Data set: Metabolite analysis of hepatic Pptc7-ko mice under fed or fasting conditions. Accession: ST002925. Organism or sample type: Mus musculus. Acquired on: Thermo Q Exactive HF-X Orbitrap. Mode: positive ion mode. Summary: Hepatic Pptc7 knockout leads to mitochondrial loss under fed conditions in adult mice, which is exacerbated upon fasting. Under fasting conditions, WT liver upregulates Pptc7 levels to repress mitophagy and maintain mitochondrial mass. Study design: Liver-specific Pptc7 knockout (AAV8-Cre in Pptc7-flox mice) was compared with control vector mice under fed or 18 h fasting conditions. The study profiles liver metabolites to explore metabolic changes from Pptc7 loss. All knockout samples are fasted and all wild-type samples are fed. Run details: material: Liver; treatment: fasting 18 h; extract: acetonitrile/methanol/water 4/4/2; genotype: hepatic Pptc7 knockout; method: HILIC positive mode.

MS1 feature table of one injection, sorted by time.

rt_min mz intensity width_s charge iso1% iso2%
0.03 160.0966 3.8e5 28 - - -
0.06 123.9407 2.4e6 28 - - -
0.10 139.9145 2.4e6 28 - - -
0.17 123.0553 1.1e6 27 - - -
0.17 158.0962 4.3e5 28 - - -
0.27 233.9705 4.0e5 25 - - -
0.28 148.9932 3.2e6 25 - - -
0.28 136.0481 5.4e5 26 - - -
0.31 164.9671 5.2e5 27 - - -
0.31 687.4412 4.5e5 27 - - -
0.36 146.0186 2.6e6 28 - - -
0.36 701.4083 1.4e6 28 1 47 -
0.36 165.1132 5.1e5 28 - - -
0.36 190.0196 4.0e5 25 - - -
0.38 142.1225 5.6e5 28 - - -
0.40 686.4379 1.9e6 28 - - -
0.41 708.5105 1.8e6 24 1 44 -
0.41 721.5056 1.3e6 28 - - -
0.41 694.4948 1.1e6 9 1 43 -
0.43 475.2966 2.7e6 3 1 31 -
0.43 226.1797 6.1e5 3 - - -
0.43 244.1904 4.4e5 3 - - -
0.44 504.3215 2.1e6 3 - - -
0.44 487.2964 1.7e6 3 - - -
0.44 450.2873 6.0e5 2 - - -
0.44 256.2994 3.4e5 14 - - -
0.45 680.4789 3.5e6 5 - - -
0.45 872.7677 3.1e6 3 1 52 -
0.45 896.7679 2.0e6 3 1 53 -
0.45 874.7818 1.9e6 3 1 49 -
0.45 870.7521 1.8e6 3 1 64 -
0.45 898.7827 1.8e6 3 1 61 -
0.45 894.7523 1.2e6 2 1 50 -
0.45 136.9400 9.3e5 28 - - -
0.45 920.7674 8.9e5 3 1 57 -
0.45 844.7372 8.7e5 2 1 57 -
0.45 868.7371 8.7e5 2 1 39 -
0.45 922.7829 6.8e5 2 - - -
0.45 842.7209 4.7e5 3 - - -
0.45 372.3467 4.5e5 3 - - -
0.45 866.7212 3.9e5 2 - - -
0.46 639.4949 3.1e6 2 - - -
0.46 634.5391 3.1e6 2 1 46 -
0.46 144.9819 3.0e6 30 - - -
0.46 682.5391 3.0e6 2 - - -
0.46 615.4955 2.5e6 2 1 49 -
0.46 658.5389 2.0e6 2 - - -
0.46 636.5550 1.8e6 2 - - -
0.46 313.2730 1.8e6 2 - - -
0.46 613.4801 1.3e6 2 1 53 -
0.46 212.0947 1.2e6 5 - - -
0.46 632.5226 1.2e6 2 - - -
0.46 642.5134 1.1e6 2 - - -
0.46 575.5036 1.1e6 2 - - -
0.46 341.2656 9.9e5 2 - - -
0.46 601.5180 9.6e5 2 - - -
0.46 846.7521 9.4e5 3 - - -
0.46 689.5102 9.1e5 2 - - -
0.46 599.5024 8.8e5 2 - - -
0.46 607.3905 7.7e5 4 1 44 -
0.46 877.7233 5.3e5 2 - - -
0.46 269.2260 4.8e5 2 - - -
0.46 879.7371 3.8e5 2 - - -
0.46 875.7096 3.7e5 2 - - -
0.46 399.1774 2.3e6 2 - - -
0.46 424.3626 1.4e6 2 - - -
0.46 146.9801 1.3e6 29 - - -
0.46 240.0507 1.2e6 3 - - -
0.46 495.1673 7.3e5 2 - - -
0.46 156.1381 6.9e5 2 - - -
0.46 95.0859 2.9e5 2 - - -
0.47 321.1704 3.3e6 3 - - -
0.47 336.3113 3.1e6 2 - - -
0.47 194.0089 2.7e6 7 - - -
0.47 130.1589 2.3e6 3 - - -
0.47 417.2528 2.2e6 4 - - -
0.47 284.2941 9.6e5 3 - - -
0.48 393.7906 2.9e6 5 - - -
0.48 392.7744 2.6e6 3 - - -
0.48 630.6169 2.0e6 3 - - -
0.48 480.2439 1.8e6 3 - - -
0.48 308.1752 1.7e6 3 - - -
0.49 292.2011 3.3e6 2 - - -
0.49 157.0492 2.3e6 2 - - -
0.49 299.1095 2.2e6 2 - - -
0.49 505.4106 2.1e6 5 - - -
0.49 361.2346 2.1e6 3 - - -
0.49 96.1577 2.0e6 3 - - -
0.49 92.0386 1.4e6 2 - - -
0.50 390.2746 2.2e6 4 - - -
0.50 132.0476 1.7e6 5 - - -
0.50 227.0633 1.3e6 3 - - -
0.51 319.2988 3.5e6 2 - - -
0.51 234.1849 2.3e6 3 - - -
0.51 435.3312 1.5e6 5 - - -
0.51 252.1129 1.4e6 4 - - -
0.51 449.3473 3.4e6 6 1 34 -
0.51 457.3487 2.9e6 3 - - -
0.51 181.1007 1.6e6 2 - - -
0.51 296.2581 1.6e6 4 - - -
0.52 407.3359 3.3e6 2 - - -
0.52 411.1796 3.2e6 2 - - -
0.52 553.2549 2.9e6 3 - - -
0.52 144.0806 2.9e6 3 - - -
0.52 111.0442 2.7e6 3 - - -
0.52 550.2648 2.7e6 3 - - -
0.52 528.2695 2.6e6 3 - - -
0.52 83.0496 2.1e6 2 - - -
0.52 573.3787 1.9e6 3 - - -
0.52 115.0543 1.7e6 3 - - -
0.52 138.1275 1.6e6 35 - - -
0.52 173.0958 1.5e6 3 - - -
0.52 85.0288 1.4e6 3 - - -
0.52 203.1063 1.1e6 3 - - -
0.53 256.0455 3.1e6 2 - - -
0.53 103.0544 3.1e6 2 - - -
0.53 277.1066 2.6e6 3 - - -
0.53 348.2888 2.3e6 5 - - -
0.53 252.1379 2.2e6 2 - - -
0.53 502.2792 2.2e6 3 - - -
0.53 279.1222 2.2e6 3 - - -
0.53 294.2422 2.0e6 4 - - -
0.53 80.0499 1.9e6 4 - - -
0.53 280.1880 1.7e6 2 - - -
0.53 235.1477 1.2e6 3 - - -
0.53 298.2737 9.6e5 3 - - -
0.54 482.4034 3.5e6 2 - - -
0.54 89.0601 3.3e6 2 - - -
0.54 130.0862 3.0e6 2 - - -
0.54 406.2919 2.9e6 2 - - -
0.54 409.1613 2.8e6 2 - - -
0.54 569.2294 2.7e6 4 - - -
0.54 384.3096 2.7e6 3 - - -
0.54 183.1741 2.5e6 2 - - -
0.54 171.1489 2.2e6 2 - - -
0.55 624.3883 3.0e6 3 - - -
0.55 133.1010 1.9e6 3 - - -
0.55 440.3566 1.8e6 2 - - -
0.55 120.0808 1.5e6 2 - - -
0.55 149.1323 1.2e6 4 - - -
0.55 97.1015 1.0e6 3 - - -
0.55 270.2422 8.2e5 4 - - -
0.56 81.0703 3.5e6 3 - - -
0.56 200.1641 3.4e6 2 - - -
0.56 134.0963 3.3e6 3 - - -
0.56 268.2265 3.1e6 3 - - -
0.56 316.2112 2.9e6 2 - - -
0.56 487.3865 2.5e6 3 - - -
0.56 165.1635 2.4e6 2 - - -
0.56 123.0804 2.2e6 4 - - -
0.56 123.1168 1.6e6 3 - - -
0.56 197.1532 1.5e6 3 - - -
0.56 151.1479 1.4e6 2 - - -
0.56 508.3258 5.9e5 3 - - -
0.57 328.2298 3.3e6 3 - - -
0.57 512.3366 2.4e6 2 - - -
0.57 212.2006 2.2e6 3 - - -
0.57 179.1427 1.5e6 3 - - -
0.57 282.2040 1.4e6 3 - - -
0.57 97.0651 1.4e6 2 - - -
0.57 172.1328 1.1e6 2 - - -
0.57 83.0860 1.0e6 3 - - -
0.57 129.0909 1.0e6 2 - - -
0.57 186.1485 9.7e5 3 - - -
0.57 142.1224 7.7e5 2 - - -
0.57 599.5022 3.4e6 4 1 35 -
0.57 180.1743 3.4e6 3 - - -
0.57 180.1015 3.2e6 2 - - -
0.57 836.5429 3.0e6 6 1 61 -
0.57 288.2180 2.8e6 2 - - -
0.57 644.4932 2.5e6 2 - - -
0.57 575.5023 2.4e6 4 1 35 -
0.57 208.1692 2.4e6 2 - - -
0.57 643.5507 2.2e6 2 - - -
0.57 335.1991 2.2e6 2 - - -
0.57 196.1693 2.1e6 3 - - -
0.57 431.2057 2.0e6 3 - - -
0.57 121.1012 1.9e6 3 - - -
0.57 209.1532 1.8e6 2 - - -
0.57 238.1776 1.8e6 3 - - -
0.57 812.5424 1.8e6 2 - - -
0.57 578.5212 1.7e6 2 - - -
0.57 111.0806 1.5e6 3 - - -
0.57 603.5333 1.4e6 4 1 61 -
0.57 125.0960 1.3e6 2 - - -
0.57 314.1951 1.1e6 3 - - -
0.57 184.1693 1.1e6 3 - - -
0.58 482.2931 3.4e6 2 - - -
0.58 344.2270 2.7e6 3 - - -
0.58 500.3032 2.5e6 2 - - -
0.58 300.2010 2.4e6 4 - - -
0.58 254.2473 2.4e6 3 - - -
0.58 904.5888 2.0e6 5 - - -
0.58 388.2525 1.9e6 3 - - -
0.58 887.5622 1.7e6 5 - - -
0.58 625.5177 1.7e6 4 - - -
0.58 527.2032 1.4e6 3 - - -
0.58 601.5175 1.1e6 4 - - -
0.58 549.1830 7.7e5 3 - - -
0.58 232.1360 5.8e5 2 - - -
